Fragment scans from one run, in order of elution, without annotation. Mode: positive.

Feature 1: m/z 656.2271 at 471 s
Mz 223.047 Int 37
Mz 225.026 Int 13
Mz 284.996 Int 16
Mz 299.050 Int 21
Mz 355.061 Int 100
Mz 356.063 Int 43
Mz 357.059 Int 22
Mz 359.021 Int 26
Mz 371.088 Int 20
Mz 382.250 Int 28
Mz 404.236 Int 26
Mz 467.097 Int 12
Mz 653.479 Int 24
Mz 654.480 Int 13

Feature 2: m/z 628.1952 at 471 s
Mz 223.046 Int 49
Mz 224.047 Int 10
Mz 225.026 Int 21
Mz 266.985 Int 12
Mz 281.038 Int 12
Mz 284.996 Int 39
Mz 299.049 Int 43
Mz 300.050 Int 11
Mz 355.061 Int 100
Mz 356.061 Int 36
Mz 357.058 Int 20
Mz 359.020 Int 23
Mz 371.092 Int 21
Mz 429.081 Int 9

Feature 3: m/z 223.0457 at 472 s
Mz 73.010 Int 7
Mz 132.988 Int 3
Mz 151.000 Int 4
Mz 169.012 Int 7
Mz 180.958 Int 5
Mz 190.981 Int 79
Mz 191.981 Int 13
Mz 192.977 Int 7
Mz 196.952 Int 4
Mz 207.013 Int 86
Mz 208.014 Int 14
Mz 208.993 Int 100
Mz 209.993 Int 17
Mz 210.990 Int 11

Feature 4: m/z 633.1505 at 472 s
Mz 223.045 Int 2
Mz 225.041 Int 2
Mz 284.996 Int 2
Mz 286.995 Int 2
Mz 299.050 Int 1
Mz 300.050 Int 1
Mz 301.048 Int 2
Mz 355.061 Int 3
Mz 356.060 Int 2
Mz 357.059 Int 5
Mz 358.059 Int 2
Mz 361.018 Int 1
Mz 373.091 Int 1
Mz 633.150 Int 100

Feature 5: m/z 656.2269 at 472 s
Mz 149.019 Int 26
Mz 223.045 Int 27
Mz 225.022 Int 25
Mz 285.000 Int 17
Mz 299.051 Int 21
Mz 355.061 Int 100
Mz 356.062 Int 56
Mz 357.057 Int 19
Mz 359.019 Int 21
Mz 371.093 Int 24
Mz 382.249 Int 34
Mz 404.235 Int 36
Mz 534.967 Int 24
Mz 654.491 Int 15

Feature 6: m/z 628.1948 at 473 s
Mz 223.045 Int 53
Mz 224.047 Int 9
Mz 225.026 Int 23
Mz 266.985 Int 14
Mz 281.037 Int 12
Mz 284.996 Int 35
Mz 285.998 Int 9
Mz 299.050 Int 42
Mz 300.051 Int 13
Mz 355.060 Int 100
Mz 356.062 Int 34
Mz 357.058 Int 19
Mz 359.019 Int 23
Mz 371.092 Int 21

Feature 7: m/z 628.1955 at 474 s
Mz 223.046 Int 52
Mz 224.046 Int 11
Mz 225.025 Int 27
Mz 266.985 Int 15
Mz 281.037 Int 19
Mz 284.996 Int 44
Mz 285.996 Int 10
Mz 299.048 Int 47
Mz 300.049 Int 13
Mz 355.060 Int 100
Mz 356.062 Int 34
Mz 357.059 Int 14
Mz 359.020 Int 26
Mz 371.093 Int 20

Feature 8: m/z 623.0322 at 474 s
Mz 289.931 Int 5
Mz 331.943 Int 9
Mz 351.950 Int 7
Mz 355.062 Int 7
Mz 393.962 Int 18
Mz 413.969 Int 10
Mz 415.966 Int 10
Mz 455.982 Int 13
Mz 475.990 Int 18
Mz 477.985 Int 29
Mz 540.003 Int 90
Mz 541.005 Int 9
Mz 558.015 Int 28
Mz 623.031 Int 100

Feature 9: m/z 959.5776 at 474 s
Mz 392.343 Int 3
Mz 474.348 Int 6
Mz 616.500 Int 2
Mz 633.152 Int 3
Mz 659.368 Int 2
Mz 681.348 Int 10
Mz 682.353 Int 2
Mz 789.515 Int 5
Mz 790.514 Int 2
Mz 791.541 Int 4
Mz 955.601 Int 19
Mz 956.608 Int 22
Mz 957.617 Int 23
Mz 959.579 Int 100

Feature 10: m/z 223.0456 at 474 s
Mz 73.012 Int 5
Mz 132.986 Int 7
Mz 169.013 Int 7
Mz 189.002 Int 10
Mz 190.981 Int 56
Mz 191.981 Int 11
Mz 192.977 Int 6
Mz 196.955 Int 6
Mz 207.013 Int 73
Mz 208.013 Int 13
Mz 208.992 Int 100
Mz 209.995 Int 17
Mz 210.993 Int 7
Mz 214.967 Int 5

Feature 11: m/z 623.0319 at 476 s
Mz 289.930 Int 5
Mz 331.944 Int 6
Mz 351.952 Int 6
Mz 393.963 Int 17
Mz 413.970 Int 10
Mz 415.966 Int 10
Mz 455.982 Int 15
Mz 457.980 Int 4
Mz 475.989 Int 15
Mz 477.984 Int 29
Mz 540.004 Int 80
Mz 541.006 Int 10
Mz 558.015 Int 25
Mz 623.032 Int 100

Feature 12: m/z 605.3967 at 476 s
Mz 149.069 Int 1
Mz 150.077 Int 1
Mz 323.190 Int 1
Mz 335.187 Int 1
Mz 401.235 Int 1
Mz 417.270 Int 1
Mz 447.283 Int 1
Mz 449.280 Int 1
Mz 499.315 Int 7
Mz 500.318 Int 3
Mz 513.331 Int 13
Mz 514.333 Int 5
Mz 515.341 Int 1
Mz 605.396 Int 100

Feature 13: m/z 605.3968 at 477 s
Mz 149.068 Int 1
Mz 150.079 Int 1
Mz 310.179 Int 1
Mz 335.190 Int 1
Mz 401.237 Int 1
Mz 449.276 Int 1
Mz 499.314 Int 8
Mz 500.317 Int 3
Mz 513.331 Int 13
Mz 514.333 Int 5
Mz 515.337 Int 1
Mz 605.396 Int 100

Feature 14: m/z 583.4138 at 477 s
Mz 109.071 Int 100
Mz 119.056 Int 8
Mz 127.084 Int 16
Mz 133.037 Int 45
Mz 133.074 Int 8
Mz 145.076 Int 9
Mz 147.092 Int 8
Mz 157.077 Int 11
Mz 171.095 Int 10
Mz 185.112 Int 8
Mz 191.122 Int 8
Mz 203.123 Int 22
Mz 209.112 Int 11
Mz 221.135 Int 11

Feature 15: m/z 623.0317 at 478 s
Mz 289.930 Int 5
Mz 331.944 Int 8
Mz 351.951 Int 6
Mz 353.946 Int 4
Mz 393.963 Int 16
Mz 413.971 Int 11
Mz 415.966 Int 10
Mz 455.983 Int 14
Mz 475.989 Int 16
Mz 477.986 Int 27
Mz 540.004 Int 78
Mz 541.006 Int 8
Mz 558.015 Int 27
Mz 623.032 Int 100

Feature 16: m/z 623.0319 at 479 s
Mz 289.929 Int 6
Mz 331.944 Int 10
Mz 351.949 Int 7
Mz 393.964 Int 16
Mz 413.971 Int 13
Mz 415.967 Int 11
Mz 455.983 Int 15
Mz 457.978 Int 4
Mz 475.990 Int 18
Mz 477.985 Int 33
Mz 540.004 Int 86
Mz 541.006 Int 8
Mz 558.016 Int 26
Mz 623.032 Int 100

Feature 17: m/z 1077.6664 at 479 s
Mz 145.024 Int 10
Mz 163.036 Int 43
Mz 311.247 Int 100
Mz 312.250 Int 19
Mz 325.102 Int 7
Mz 337.264 Int 76
Mz 338.267 Int 15
Mz 573.487 Int 66
Mz 574.490 Int 20
Mz 575.494 Int 7
Mz 591.496 Int 23
Mz 592.502 Int 10
Mz 1075.648 Int 17
Mz 1077.651 Int 7

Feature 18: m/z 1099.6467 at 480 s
Mz 163.035 Int 1
Mz 311.246 Int 2
Mz 312.250 Int 1
Mz 337.263 Int 1
Mz 347.226 Int 1
Mz 575.512 Int 1
Mz 584.453 Int 1
Mz 709.542 Int 1
Mz 819.407 Int 3
Mz 820.415 Int 1
Mz 821.424 Int 1
Mz 845.410 Int 1
Mz 846.411 Int 1
Mz 1099.645 Int 100

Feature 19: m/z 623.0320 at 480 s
Mz 289.930 Int 4
Mz 331.944 Int 10
Mz 351.951 Int 6
Mz 393.963 Int 20
Mz 413.970 Int 10
Mz 415.965 Int 10
Mz 455.982 Int 17
Mz 457.978 Int 5
Mz 475.989 Int 16
Mz 477.985 Int 32
Mz 540.004 Int 83
Mz 541.007 Int 9
Mz 558.014 Int 29
Mz 623.032 Int 100

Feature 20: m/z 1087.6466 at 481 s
Mz 104.075 Int 1
Mz 311.245 Int 3
Mz 312.248 Int 1
Mz 313.252 Int 1
Mz 547.472 Int 1
Mz 548.474 Int 1
Mz 833.427 Int 3
Mz 834.424 Int 1
Mz 835.419 Int 1
Mz 948.556 Int 1
Mz 1084.840 Int 1
Mz 1085.652 Int 1
Mz 1087.647 Int 100

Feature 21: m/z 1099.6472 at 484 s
Mz 313.257 Int 1
Mz 314.264 Int 1
Mz 574.499 Int 1
Mz 819.391 Int 1
Mz 821.421 Int 3
Mz 822.426 Int 1
Mz 843.404 Int 1
Mz 845.420 Int 1
Mz 935.576 Int 7
Mz 936.578 Int 3
Mz 937.588 Int 1
Mz 1099.647 Int 100

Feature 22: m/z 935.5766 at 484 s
Mz 311.247 Int 1
Mz 313.263 Int 1
Mz 353.257 Int 1
Mz 591.497 Int 2
Mz 592.500 Int 1
Mz 655.333 Int 1
Mz 657.346 Int 4
Mz 658.352 Int 1
Mz 681.349 Int 2
Mz 682.352 Int 1
Mz 683.361 Int 1
Mz 773.522 Int 1
Mz 935.576 Int 100

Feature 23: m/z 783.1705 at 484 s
Mz 194.981 Int 3
Mz 223.046 Int 1
Mz 261.206 Int 5
Mz 311.247 Int 4
Mz 335.247 Int 7
Mz 347.225 Int 9
Mz 355.057 Int 2
Mz 357.061 Int 2
Mz 611.461 Int 1
Mz 766.474 Int 2
Mz 779.581 Int 7
Mz 780.534 Int 2
Mz 780.581 Int 5
Mz 783.171 Int 100

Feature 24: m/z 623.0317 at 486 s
Mz 289.931 Int 5
Mz 331.943 Int 8
Mz 347.224 Int 5
Mz 351.951 Int 6
Mz 393.963 Int 17
Mz 413.970 Int 10
Mz 415.965 Int 10
Mz 455.981 Int 14
Mz 475.989 Int 18
Mz 477.985 Int 29
Mz 540.003 Int 76
Mz 541.007 Int 10
Mz 558.016 Int 27
Mz 623.033 Int 100

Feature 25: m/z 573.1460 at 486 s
Mz 223.047 Int 5
Mz 225.027 Int 3
Mz 237.062 Int 11
Mz 238.063 Int 6
Mz 239.060 Int 8
Mz 283.035 Int 4
Mz 286.994 Int 4
Mz 299.050 Int 6
Mz 300.050 Int 5
Mz 301.047 Int 9
Mz 356.061 Int 4
Mz 357.059 Int 10
Mz 571.472 Int 10
Mz 573.146 Int 100

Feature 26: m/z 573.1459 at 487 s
Mz 95.052 Int 8
Mz 121.074 Int 7
Mz 135.090 Int 8
Mz 237.062 Int 13
Mz 237.207 Int 6
Mz 239.057 Int 13
Mz 261.206 Int 8
Mz 283.032 Int 6
Mz 299.051 Int 9
Mz 300.051 Int 6
Mz 301.048 Int 15
Mz 357.055 Int 9
Mz 571.470 Int 32
Mz 573.146 Int 100

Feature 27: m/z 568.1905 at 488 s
Mz 119.059 Int 14
Mz 167.033 Int 14
Mz 223.047 Int 50
Mz 225.026 Int 44
Mz 237.062 Int 99
Mz 238.064 Int 28
Mz 266.983 Int 17
Mz 281.035 Int 41
Mz 284.996 Int 31
Mz 299.049 Int 100
Mz 300.049 Int 32
Mz 355.061 Int 57
Mz 356.064 Int 17
Mz 371.091 Int 15

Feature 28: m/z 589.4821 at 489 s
Mz 81.036 Int 15
Mz 95.053 Int 17
Mz 109.070 Int 17
Mz 121.072 Int 16
Mz 135.089 Int 15
Mz 149.107 Int 15
Mz 261.206 Int 17
Mz 311.247 Int 100
Mz 312.249 Int 21
Mz 335.245 Int 34
Mz 337.264 Int 52
Mz 571.469 Int 21
Mz 573.486 Int 38
Mz 589.480 Int 36

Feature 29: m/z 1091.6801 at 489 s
Mz 145.023 Int 13
Mz 159.041 Int 9
Mz 163.037 Int 21
Mz 177.053 Int 25
Mz 263.221 Int 5
Mz 311.246 Int 100
Mz 312.250 Int 17
Mz 337.263 Int 66
Mz 338.266 Int 14
Mz 339.277 Int 7
Mz 573.486 Int 65
Mz 574.491 Int 27
Mz 591.497 Int 22
Mz 592.500 Int 9

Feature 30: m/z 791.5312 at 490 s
Mz 243.067 Int 1
Mz 293.197 Int 1
Mz 339.274 Int 1
Mz 495.292 Int 2
Mz 496.291 Int 1
Mz 497.300 Int 1
Mz 511.287 Int 8
Mz 512.288 Int 2
Mz 521.306 Int 6
Mz 522.313 Int 2
Mz 523.317 Int 1
Mz 537.307 Int 1
Mz 789.519 Int 2
Mz 791.532 Int 100

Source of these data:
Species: Cyanobacteria
Mass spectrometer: maXis
Study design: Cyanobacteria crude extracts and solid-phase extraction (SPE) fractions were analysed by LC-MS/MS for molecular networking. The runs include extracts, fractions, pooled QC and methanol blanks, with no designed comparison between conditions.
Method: C18 reversed phase, ESI, maXis Q-TOF
Study: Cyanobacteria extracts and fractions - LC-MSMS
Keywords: Cyanobacteria
Accession: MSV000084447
